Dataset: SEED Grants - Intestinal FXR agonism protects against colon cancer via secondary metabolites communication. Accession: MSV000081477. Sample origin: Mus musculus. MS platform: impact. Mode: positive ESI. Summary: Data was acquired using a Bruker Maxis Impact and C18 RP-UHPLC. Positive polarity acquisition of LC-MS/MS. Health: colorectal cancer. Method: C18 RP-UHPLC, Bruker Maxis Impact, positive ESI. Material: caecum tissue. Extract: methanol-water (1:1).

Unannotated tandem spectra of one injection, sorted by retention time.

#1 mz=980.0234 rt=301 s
strong (>30%): 169.096 186.086 215.138 243.132 268.166 300.126 357.173 413.214 542.254 655.341

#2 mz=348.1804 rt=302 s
strong (>30%): 197.117
medium (5-30%): 196.111 198.121 348.179
weak (<5%): 211.134 332.151 333.150

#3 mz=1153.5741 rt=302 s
strong (>30%): 276.131 1153.581
medium (5-30%): 138.056 173.131 186.075 204.088 258.106 277.114 294.145 366.137

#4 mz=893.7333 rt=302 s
strong (>30%): 129.102 173.128 201.122
medium (5-30%): 183.147 202.126 211.144 215.141 229.117 230.149 341.181

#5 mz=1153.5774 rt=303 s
strong (>30%): 138.055 168.064 204.085 290.086 366.139 1153.571
medium (5-30%): 126.055 197.043 308.093 673.225

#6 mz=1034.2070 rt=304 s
strong (>30%): 120.080 129.102 138.054 168.064 186.074 204.085 258.143 290.085 366.139 1034.205

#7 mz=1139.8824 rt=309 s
strong (>30%): 138.054 168.065 204.086 290.086 366.137
medium (5-30%): 126.055 186.074 197.043 308.096 673.230

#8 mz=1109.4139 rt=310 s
strong (>30%): 120.081 138.055 168.064 186.076 204.085 258.145 290.087 366.139 426.232 567.200

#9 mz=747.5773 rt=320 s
strong (>30%): 129.102 201.123
medium (5-30%): 184.073 187.144 229.118 230.147 243.135 246.106 248.160 341.181

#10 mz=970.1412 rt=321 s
strong (>30%): 120.080 129.102 230.113 240.134 258.145 426.233 554.327 567.203 683.374 812.422

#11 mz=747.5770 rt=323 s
strong (>30%): 201.122
medium (5-30%): 110.071 129.103 156.103 215.138 229.115 230.142 246.106 341.182 454.270

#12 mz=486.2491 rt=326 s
strong (>30%): 213.112
medium (5-30%): 146.059 198.089 212.105 214.114 274.142
weak (<5%): 159.066 169.091 185.122 197.081

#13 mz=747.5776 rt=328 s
strong (>30%): 201.122
medium (5-30%): 129.102 173.130 184.071 187.143 229.118 244.136 246.108 341.181 409.160

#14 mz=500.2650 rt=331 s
strong (>30%): 197.117 211.133
medium (5-30%): 196.111 198.122 212.136 374.195 500.269
weak (<5%): 210.126 359.176 498.323

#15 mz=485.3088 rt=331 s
strong (>30%): 393.260 485.305
medium (5-30%): 119.081 123.109 173.134 183.101 197.116 201.161 254.024 394.260

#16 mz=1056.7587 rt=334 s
strong (>30%): 183.147 200.139 211.141 226.117 228.134 299.168 445.225 670.378
medium (5-30%): 129.103 355.160

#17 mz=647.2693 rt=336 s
strong (>30%): 299.137
medium (5-30%): 205.093 300.139 301.116 317.113 326.127 327.133 329.145 441.162 647.263

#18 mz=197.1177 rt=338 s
strong (>30%): 155.084 181.086 182.094 197.117
medium (5-30%): 154.078 156.090 166.074 168.093 183.100 195.100

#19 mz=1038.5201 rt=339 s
strong (>30%): 240.132 243.107 361.179 474.268 509.210 587.347 688.395 689.396 801.484 914.568

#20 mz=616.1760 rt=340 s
strong (>30%): 557.162 616.176
medium (5-30%): 558.166 614.181
weak (<5%): 498.149 499.156 543.146 555.168 556.168 559.167

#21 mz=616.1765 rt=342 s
strong (>30%): 557.163 616.176
medium (5-30%): 558.165 614.182
weak (<5%): 498.151 499.152 543.148 555.168 556.171 559.169

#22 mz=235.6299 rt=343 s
strong (>30%): 183.101 197.119
medium (5-30%): 181.086 182.096 184.105 198.122
weak (<5%): 163.065 166.076 169.088 196.111

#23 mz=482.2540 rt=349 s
strong (>30%): 197.117 211.132 482.254
medium (5-30%): 184.072 196.111 198.121 210.125 212.137
weak (<5%): 277.180 465.193

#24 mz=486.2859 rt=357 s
strong (>30%): 197.117 211.133 486.285
medium (5-30%): 196.111 198.121 212.136
weak (<5%): 179.092 210.126 471.261 472.264

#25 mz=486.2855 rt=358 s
strong (>30%): 197.117 211.133 486.285
medium (5-30%): 196.111 198.121 212.137
weak (<5%): 179.092 210.127 471.261 472.266

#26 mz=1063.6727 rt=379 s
strong (>30%): 184.073 520.340 544.340 1063.672
medium (5-30%): 104.107 502.329 521.343 542.322 545.343
weak (<5%): 526.329

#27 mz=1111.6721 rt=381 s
strong (>30%): 104.108 184.073 542.320 544.339 568.340
medium (5-30%): 483.245 545.344 569.343 590.323 1111.673

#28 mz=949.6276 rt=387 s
strong (>30%): 184.073 496.340
medium (5-30%): 497.343 518.321
weak (<5%): 104.107 146.983 185.076 459.246 498.346 519.327

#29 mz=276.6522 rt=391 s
strong (>30%): 184.073 216.978
medium (5-30%): 104.108 124.999 136.933 149.013 162.947 167.023 190.961 228.979

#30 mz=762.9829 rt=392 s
strong (>30%): 104.108 184.073 515.315 515.814 762.981
medium (5-30%): 313.273 459.250 478.331 485.776 518.322
